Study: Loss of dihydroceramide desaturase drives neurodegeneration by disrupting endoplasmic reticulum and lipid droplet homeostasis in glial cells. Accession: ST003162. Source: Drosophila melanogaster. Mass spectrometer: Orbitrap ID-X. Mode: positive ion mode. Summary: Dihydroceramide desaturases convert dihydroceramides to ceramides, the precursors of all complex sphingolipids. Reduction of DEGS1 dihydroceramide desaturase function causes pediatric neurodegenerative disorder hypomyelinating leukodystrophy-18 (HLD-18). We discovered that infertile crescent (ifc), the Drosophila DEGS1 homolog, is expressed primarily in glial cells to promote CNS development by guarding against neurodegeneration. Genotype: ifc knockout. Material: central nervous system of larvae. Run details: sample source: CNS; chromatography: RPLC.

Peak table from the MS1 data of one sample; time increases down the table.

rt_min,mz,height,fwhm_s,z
15.60,973.484,8.9e4,3,-
15.60,994.463,7.3e4,2,1
15.60,887.507,6.4e4,5,-
15.60,242.917,6.1e4,7,-
15.60,396.899,5.3e4,3,-
15.60,909.698,4.4e4,6,-
15.60,1154.460,4.2e4,6,-
15.60,476.307,4.1e4,4,-
15.61,522.597,1.9e5,9,1
15.61,842.521,1.9e5,10,-
15.61,878.261,1.3e5,4,-
15.61,1000.478,1.2e5,4,1
15.61,225.207,1.1e5,21,-
15.61,886.622,1.0e5,4,1
15.61,787.065,9.5e4,3,2
15.61,792.568,7.7e4,55,1
15.61,877.017,7.2e4,2,-
15.61,807.494,6.5e4,9,-
15.61,927.498,5.8e4,5,-
15.61,255.945,5.1e4,6,-
15.61,614.484,4.4e4,65,-
15.61,892.276,4.3e4,3,-
15.61,933.515,4.3e4,4,-
15.61,658.510,4.2e4,4,-
15.61,788.479,3.9e4,4,-
15.61,838.509,1.4e5,10,-
15.61,253.239,8.8e4,5,-
15.61,880.526,5.9e4,3,-
15.61,923.487,4.6e4,4,-
15.61,700.427,4.0e4,4,-
15.62,972.481,6.4e4,12,-
15.64,553.390,5.2e4,5,-
15.64,866.647,5.1e4,4,-
15.64,887.552,4.4e4,2,-
15.66,718.538,1.6e5,5,1
15.66,1034.797,1.3e5,6,1
15.66,1008.470,1.2e5,3,-
15.66,371.316,7.2e4,6,-
15.66,836.593,6.8e4,6,-
15.66,1186.311,6.6e4,3,-
